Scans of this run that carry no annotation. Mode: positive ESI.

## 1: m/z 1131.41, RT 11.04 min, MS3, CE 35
strong (>30%): 1071.413
medium (5-30%): 969.429 1011.418
weak (<5%): 849.493 909.459

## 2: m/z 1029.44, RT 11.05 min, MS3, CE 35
strong (>30%): 705.208 849.618 867.276 969.370
medium (5-30%): 345.646 471.008 617.711

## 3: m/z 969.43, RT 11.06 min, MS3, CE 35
strong (>30%): 909.299
medium (5-30%): 272.681

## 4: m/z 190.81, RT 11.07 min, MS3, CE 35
strong (>30%): 122.785

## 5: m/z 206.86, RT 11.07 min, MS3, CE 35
strong (>30%): 122.855

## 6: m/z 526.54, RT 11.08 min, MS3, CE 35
strong (>30%): 442.693
medium (5-30%): 290.849 358.832 374.885 458.459
weak (<5%): 480.963

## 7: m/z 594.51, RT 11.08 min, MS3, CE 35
strong (>30%): 510.663
medium (5-30%): 290.905 441.737 442.682 511.306 526.313 527.087
weak (<5%): 426.850 548.698

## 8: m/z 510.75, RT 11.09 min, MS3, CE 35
strong (>30%): 426.806
medium (5-30%): 274.955 358.799 375.066 426.206 442.684
weak (<5%): 290.798 342.770

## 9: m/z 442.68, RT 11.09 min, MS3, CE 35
strong (>30%): 290.703 358.741
medium (5-30%): 206.967 274.744

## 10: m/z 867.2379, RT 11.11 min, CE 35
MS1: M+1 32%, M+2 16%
strong (>30%): 705.354 807.300
medium (5-30%): 687.304 696.496 698.480 730.349 782.468 808.133 840.303 849.471

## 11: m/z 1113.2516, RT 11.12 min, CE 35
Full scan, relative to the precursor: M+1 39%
strong (>30%): 627.631 630.261 770.263 788.542 826.267 848.547 1000.880 1029.135 1082.172 1082.889

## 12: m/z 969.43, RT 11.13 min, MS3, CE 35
strong (>30%): 909.325
medium (5-30%): 645.395 687.290 807.227 849.306

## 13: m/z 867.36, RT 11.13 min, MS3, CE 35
strong (>30%): 807.533
medium (5-30%): 346.381 387.935

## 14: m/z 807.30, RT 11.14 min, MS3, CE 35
strong (>30%): 747.233
medium (5-30%): 584.874

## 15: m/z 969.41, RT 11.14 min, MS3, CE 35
strong (>30%): 909.306
medium (5-30%): 687.379 773.269 807.334 910.157
weak (<5%): 585.315 727.119 808.327

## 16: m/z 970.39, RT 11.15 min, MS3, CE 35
strong (>30%): 910.427
medium (5-30%): 435.339 807.705 850.141

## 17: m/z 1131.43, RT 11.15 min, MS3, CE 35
strong (>30%): 1071.361
medium (5-30%): 807.280 969.447 1011.335
weak (<5%): 525.455 645.455 849.272

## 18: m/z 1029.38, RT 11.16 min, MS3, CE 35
strong (>30%): 849.193 969.350
medium (5-30%): 369.219 867.190 1011.559
weak (<5%): 909.343

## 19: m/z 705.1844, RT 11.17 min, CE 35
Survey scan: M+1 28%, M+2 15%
strong (>30%): 543.135 645.368
medium (5-30%): 336.940 381.092 445.510 525.017 659.667 687.377

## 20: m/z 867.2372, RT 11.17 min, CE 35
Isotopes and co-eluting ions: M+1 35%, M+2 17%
strong (>30%): 687.377 705.452 807.301
medium (5-30%): 739.212 849.219
weak (<5%): 483.358 525.223 543.047 686.644 747.346

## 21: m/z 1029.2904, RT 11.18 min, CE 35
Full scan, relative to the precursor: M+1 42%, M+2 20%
strong (>30%): 867.313 969.406 970.372
medium (5-30%): 543.250 705.256 849.385 850.432 868.433 1012.418
weak (<5%): 706.217

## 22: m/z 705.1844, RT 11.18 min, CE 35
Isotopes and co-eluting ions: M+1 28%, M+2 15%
strong (>30%): 543.312 645.203 687.336
medium (5-30%): 453.091 525.229 526.593 544.370 646.422
weak (<5%): 324.699 527.434

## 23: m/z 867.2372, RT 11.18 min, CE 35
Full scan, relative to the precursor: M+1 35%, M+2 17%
strong (>30%): 687.234 705.240 807.318
medium (5-30%): 525.369 543.296 688.435 706.266 748.041 808.416
weak (<5%): 493.882

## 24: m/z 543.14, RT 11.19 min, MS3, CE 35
strong (>30%): 348.959
medium (5-30%): 337.991

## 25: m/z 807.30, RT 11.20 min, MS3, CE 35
strong (>30%): 747.466
medium (5-30%): 687.540

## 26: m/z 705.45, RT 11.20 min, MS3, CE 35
strong (>30%): 606.444

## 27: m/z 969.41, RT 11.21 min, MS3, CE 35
strong (>30%): 909.384
medium (5-30%): 471.877 849.256 910.450
weak (<5%): 646.399 807.331

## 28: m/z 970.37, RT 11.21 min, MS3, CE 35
strong (>30%): 808.036 910.354
medium (5-30%): 419.264 646.032 850.731 909.297 952.735

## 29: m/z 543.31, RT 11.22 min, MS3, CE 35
strong (>30%): 271.422

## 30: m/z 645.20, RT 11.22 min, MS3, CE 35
strong (>30%): 368.620

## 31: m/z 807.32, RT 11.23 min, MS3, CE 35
strong (>30%): 523.358 747.517

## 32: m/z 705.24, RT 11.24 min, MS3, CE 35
strong (>30%): 543.696
medium (5-30%): 488.014

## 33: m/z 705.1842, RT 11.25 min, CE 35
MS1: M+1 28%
strong (>30%): 543.179 645.379
medium (5-30%): 463.706 525.472 532.961 554.968 561.459 615.438 642.689 687.279

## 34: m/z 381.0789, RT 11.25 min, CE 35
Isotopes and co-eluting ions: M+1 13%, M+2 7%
strong (>30%): 362.149
medium (5-30%): 344.247 363.057
weak (<5%): 295.926 321.218 360.295

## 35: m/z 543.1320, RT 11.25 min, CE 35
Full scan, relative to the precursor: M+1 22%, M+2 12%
strong (>30%): 381.114 524.238 525.245
medium (5-30%): 294.019 296.263 362.372 380.202 419.386 506.295 522.293

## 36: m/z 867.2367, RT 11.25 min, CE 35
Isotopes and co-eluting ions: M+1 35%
strong (>30%): 705.346 807.243
medium (5-30%): 543.111 687.370 695.250 808.517 849.105 849.711
weak (<5%): 525.394 601.105

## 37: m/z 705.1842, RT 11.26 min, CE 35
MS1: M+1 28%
strong (>30%): 525.288 543.320 645.195
medium (5-30%): 362.072 527.237 544.373 646.215 687.296 688.429 696.932

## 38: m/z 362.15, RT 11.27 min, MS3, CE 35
strong (>30%): 200.091 230.145 294.266 332.312 344.456
medium (5-30%): 295.144 308.296 326.013

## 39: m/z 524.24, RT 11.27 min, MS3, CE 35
strong (>30%): 294.096 325.395 368.161 458.514 505.692 506.351

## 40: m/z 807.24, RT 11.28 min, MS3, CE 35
strong (>30%): 400.968 747.266

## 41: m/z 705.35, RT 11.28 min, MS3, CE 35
strong (>30%): 511.373 645.368

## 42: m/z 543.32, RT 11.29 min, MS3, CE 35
strong (>30%): 200.920 381.421

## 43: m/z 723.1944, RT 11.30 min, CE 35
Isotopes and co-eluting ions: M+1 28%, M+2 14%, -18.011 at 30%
strong (>30%): 381.137
weak (<5%): 625.035

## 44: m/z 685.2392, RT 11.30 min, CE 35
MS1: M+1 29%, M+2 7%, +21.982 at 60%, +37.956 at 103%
strong (>30%): 324.929 342.984 486.932 504.805 649.171 666.982
medium (5-30%): 487.850 648.481 650.139 675.412

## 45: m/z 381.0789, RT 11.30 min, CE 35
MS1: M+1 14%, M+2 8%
strong (>30%): 283.184 320.967 343.976 363.446 364.434
medium (5-30%): 148.959 159.188 345.347

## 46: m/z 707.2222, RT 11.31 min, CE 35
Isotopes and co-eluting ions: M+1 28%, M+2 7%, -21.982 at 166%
strong (>30%): 365.182

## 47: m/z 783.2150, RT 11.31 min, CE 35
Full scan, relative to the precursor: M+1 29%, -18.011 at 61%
strong (>30%): 532.984
medium (5-30%): 515.732

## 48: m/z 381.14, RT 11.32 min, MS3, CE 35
strong (>30%): 193.958

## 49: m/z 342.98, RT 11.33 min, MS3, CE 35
strong (>30%): 325.109
medium (5-30%): 162.935 188.579

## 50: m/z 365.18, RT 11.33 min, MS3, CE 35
strong (>30%): 305.134 347.236
medium (5-30%): 185.053 203.100
weak (<5%): 245.128 275.119 335.163

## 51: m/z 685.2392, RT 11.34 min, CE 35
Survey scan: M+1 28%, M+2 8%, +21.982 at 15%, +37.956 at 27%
strong (>30%): 325.127 342.971 666.860
medium (5-30%): 372.457 486.749 504.269 505.219 530.435 648.630
weak (<5%): 467.459

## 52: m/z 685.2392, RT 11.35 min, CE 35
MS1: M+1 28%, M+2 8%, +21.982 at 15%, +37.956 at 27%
strong (>30%): 342.725 648.892 666.941
medium (5-30%): 324.884 343.352 486.900 504.804
weak (<5%): 305.959 630.965 649.651

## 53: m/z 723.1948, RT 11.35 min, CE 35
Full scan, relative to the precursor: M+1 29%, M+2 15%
strong (>30%): 188.007 485.488 614.930 619.681
medium (5-30%): 381.175

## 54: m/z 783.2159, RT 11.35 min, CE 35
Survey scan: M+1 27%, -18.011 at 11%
strong (>30%): 711.608 741.810

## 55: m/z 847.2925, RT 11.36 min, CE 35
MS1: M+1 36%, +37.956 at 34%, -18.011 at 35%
strong (>30%): 504.442 667.975 811.005
medium (5-30%): 486.738

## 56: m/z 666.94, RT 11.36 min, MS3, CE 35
strong (>30%): 248.249
medium (5-30%): 214.007

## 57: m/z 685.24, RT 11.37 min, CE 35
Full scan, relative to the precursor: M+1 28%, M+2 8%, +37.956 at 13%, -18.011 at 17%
strong (>30%): 559.672 599.211 649.220 666.810
medium (5-30%): 343.106

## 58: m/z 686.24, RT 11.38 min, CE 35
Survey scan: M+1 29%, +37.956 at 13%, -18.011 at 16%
strong (>30%): 342.966 649.100 666.455 667.068
medium (5-30%): 324.977 487.036 504.798 648.437
weak (<5%): 450.896 486.367

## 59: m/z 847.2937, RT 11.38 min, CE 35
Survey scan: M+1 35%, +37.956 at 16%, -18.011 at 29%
strong (>30%): 788.057 839.617
medium (5-30%): 773.737

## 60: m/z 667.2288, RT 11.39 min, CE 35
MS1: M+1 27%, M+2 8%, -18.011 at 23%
strong (>30%): 324.920 486.975 649.070
medium (5-30%): 342.798 485.862 504.459 505.106 648.451
weak (<5%): 450.817 613.019

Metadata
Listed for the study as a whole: food metagenome, blank sample
Mass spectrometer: LTQ-FT (Thermo Fisher Scientific)
Sample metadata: food: Lactic acid bacteria beverages; organism: food metagenome
Dataset: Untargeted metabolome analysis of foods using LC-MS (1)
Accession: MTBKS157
